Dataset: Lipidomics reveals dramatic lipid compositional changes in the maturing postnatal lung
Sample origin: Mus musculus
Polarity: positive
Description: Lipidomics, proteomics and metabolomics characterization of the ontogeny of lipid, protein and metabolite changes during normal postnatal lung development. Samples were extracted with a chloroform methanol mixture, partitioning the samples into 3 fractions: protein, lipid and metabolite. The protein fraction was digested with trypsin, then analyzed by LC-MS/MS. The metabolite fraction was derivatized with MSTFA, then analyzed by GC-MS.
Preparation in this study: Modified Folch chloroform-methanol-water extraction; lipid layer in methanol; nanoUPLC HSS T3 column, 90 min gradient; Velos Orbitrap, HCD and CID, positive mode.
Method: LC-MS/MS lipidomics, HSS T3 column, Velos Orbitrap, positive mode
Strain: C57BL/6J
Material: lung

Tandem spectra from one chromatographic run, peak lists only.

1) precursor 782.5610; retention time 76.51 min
m/z	abundance
184.0465	1.00
392.3730	0.05
509.5295	0.10
523.5128	0.04
537.3519	0.05
599.5985	0.08
641.7081	0.14
723.4921	0.54
724.4885	0.22
764.6267	0.09

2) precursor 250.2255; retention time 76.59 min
m/z	abundance
138.0688	1.00
140.0734	0.21
153.1588	0.21
178.1234	0.51
179.2177	0.29
190.1261	0.36
192.1921	0.05
193.0971	0.46
232.2122	0.11
233.1818	0.13

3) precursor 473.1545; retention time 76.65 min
m/z	abundance
100.1115	0.03
103.0747	0.05
116.9672	0.20
134.9777	0.02
167.1536	0.01
195.0345	1.00
237.0812	0.36
361.1533	0.10
417.2147	0.13
463.4785	0.01

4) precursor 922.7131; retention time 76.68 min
m/z	abundance
575.5150	0.19
577.5995	1.00
601.6232	0.26
607.6185	0.13
623.5693	0.25
625.6456	0.12
649.6678	0.38
837.7810	0.24
904.7238	0.25
905.8739	0.85

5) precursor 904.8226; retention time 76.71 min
m/z	abundance
577.4968	0.07
602.5859	0.05
603.5485	0.77
604.5533	0.23
605.5156	1.00
606.4619	0.05
607.5882	0.12
631.5648	0.08
886.6968	0.04
887.8170	0.22

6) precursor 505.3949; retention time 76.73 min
m/z	abundance
364.2224	0.14
417.2256	0.13
429.3035	0.11
445.3033	0.32
446.2379	0.11
447.0939	0.12
461.3308	0.11
470.3806	0.11
487.4212	1.00
488.3024	0.61

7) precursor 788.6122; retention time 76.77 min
m/z	abundance
183.9998	1.00
185.0064	0.08
603.6219	0.01
647.5856	0.06
728.5522	0.02
730.5752	0.03
745.6926	0.02
769.8284	0.02
770.6249	0.13
771.6141	0.02

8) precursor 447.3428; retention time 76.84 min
m/z	abundance
85.0710	0.19
141.0710	0.78
149.0200	0.06
166.9974	0.01
289.0490	1.00
290.0449	0.01
307.1401	0.26
429.2437	0.03

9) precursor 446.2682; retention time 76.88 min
m/z	abundance
100.1392	0.09
308.1799	0.07
342.0008	0.05
386.2302	0.13
388.1358	0.06
389.2952	0.04
404.3628	0.05
428.3126	0.54
429.3044	0.46
430.1183	1.00

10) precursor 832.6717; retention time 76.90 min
m/z	abundance
184.0048	1.00
281.0954	0.05
355.1188	0.12
576.5520	0.04
649.6802	0.04
691.7300	0.04
773.5706	0.15
774.5901	0.04
814.7916	0.16
815.5385	0.04

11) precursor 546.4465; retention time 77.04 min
m/z	abundance
156.1580	0.08
446.6898	0.10
447.4236	1.00
486.3793	0.08
488.3250	0.20
500.3682	0.05
510.4466	0.10
528.3578	0.46
529.3063	0.71
535.2177	0.09

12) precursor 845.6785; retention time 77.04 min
m/z	abundance
183.9567	1.00
184.9708	0.15
185.9949	0.03
599.5894	0.02
600.5600	0.02
704.6686	0.03
769.5382	0.02
786.7411	0.02
827.6874	0.22
828.6833	0.08

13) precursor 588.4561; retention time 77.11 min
m/z	abundance
142.0384	0.24
181.0757	0.10
458.3615	0.09
489.3829	0.09
530.3872	0.14
546.2305	0.10
552.4316	0.17
553.5614	0.12
570.4266	1.00
571.5458	0.35

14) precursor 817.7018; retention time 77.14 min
m/z	abundance
183.9861	1.00
184.9307	0.13
185.9977	0.05
676.6794	0.02
759.6570	0.01
775.4220	0.02
799.1228	0.02
799.7250	0.19
800.6041	0.02

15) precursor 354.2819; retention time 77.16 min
m/z	abundance
103.0516	1.00
118.9343	0.01
175.0292	0.65
336.3398	0.07
337.1998	0.30

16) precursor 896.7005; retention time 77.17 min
m/z	abundance
183.9779	0.51
551.5645	0.18
575.3645	0.07
597.4592	0.13
599.4479	0.55
601.4603	0.10
623.4324	0.11
861.7559	0.08
878.7823	0.08
879.7323	1.00

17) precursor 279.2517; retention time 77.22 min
m/z	abundance
124.1113	0.86
138.1268	0.37
139.1221	0.27
150.1266	0.38
153.1375	0.23
164.1422	1.00
207.1840	0.57
222.1949	0.59
236.2104	0.78
279.2542	0.86

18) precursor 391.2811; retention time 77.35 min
m/z	abundance
71.1003	0.14
113.0383	0.29
148.9770	1.00
166.9546	0.20
251.1299	0.02
261.0623	0.20
279.1066	0.90
331.2884	0.04
373.2646	0.10
374.1185	0.03

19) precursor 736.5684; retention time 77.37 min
m/z	abundance
124.9990	0.03
184.0719	1.00
185.0754	0.26
186.0762	0.10

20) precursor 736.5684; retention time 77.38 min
m/z	abundance
184.0106	1.00
184.9751	0.31
186.0480	0.12
480.4804	0.02
497.4789	0.02
662.3763	0.02
663.4796	0.05
701.6216	0.03
718.5314	0.14
719.2750	0.04

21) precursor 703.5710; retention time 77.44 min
m/z	abundance
184.0062	1.00
339.3368	0.03
340.3638	0.03
364.2214	0.12
365.2581	0.12
391.3316	0.02
643.5484	0.03
645.5090	0.03
685.6566	0.27
686.5726	0.04

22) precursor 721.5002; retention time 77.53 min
m/z	abundance
183.9530	1.00
184.9421	0.29
465.4287	0.09
537.4689	0.13
598.8940	0.08
627.4360	0.08
661.3403	0.14
664.4725	0.09
703.5559	0.48
704.5961	0.10

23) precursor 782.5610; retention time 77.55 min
m/z	abundance
183.9439	1.00
509.5261	0.05
523.5043	0.07
537.5020	0.05
599.5457	0.14
641.6035	0.20
723.4576	0.66
724.4894	0.35
764.5327	0.10
765.6066	0.04

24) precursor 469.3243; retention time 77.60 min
m/z	abundance
329.2351	0.36
330.2880	0.09
407.2802	0.13
409.3260	0.13
411.2487	0.19
433.3726	0.27
434.3299	0.09
450.4805	0.16
451.3184	1.00
452.3415	0.44

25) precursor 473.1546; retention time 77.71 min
m/z	abundance
100.1115	0.03
103.0749	0.08
116.9672	0.17
134.9779	0.03
167.1533	0.02
195.0345	1.00
237.0815	0.34
305.0912	0.02
361.1541	0.15
417.2158	0.25

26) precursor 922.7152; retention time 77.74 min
m/z	abundance
575.5621	0.23
577.4844	1.00
601.6427	0.32
607.5899	0.15
621.6630	0.15
625.7709	0.22
649.6257	0.35
837.7649	0.42
904.8265	0.34
905.7358	0.91

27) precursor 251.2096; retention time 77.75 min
m/z	abundance
124.0972	0.22
139.1077	0.23
153.0232	0.18
154.0605	1.00
179.1529	0.23
191.1025	0.38
193.1490	0.22
194.1722	0.45
233.0981	0.49
234.1017	0.28

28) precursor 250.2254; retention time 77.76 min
m/z	abundance
138.1046	1.00
140.1478	0.29
153.0982	0.24
178.1173	0.63
179.1016	0.34
190.1515	0.28
192.2378	0.13
193.2122	0.63
232.2317	0.12
233.1727	0.11

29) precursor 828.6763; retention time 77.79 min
m/z	abundance
183.9903	1.00
184.9597	0.02
425.3747	0.02
588.5776	0.08
646.3295	0.02
687.6825	0.08
769.5432	0.28
770.6166	0.12
810.8456	0.17
819.7166	0.02

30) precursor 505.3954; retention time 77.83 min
m/z	abundance
364.3994	0.07
375.2970	0.11
407.3141	0.10
445.2023	0.18
446.3055	0.08
447.2409	0.17
459.2344	0.08
487.3188	1.00
488.3824	0.25
496.8944	0.10
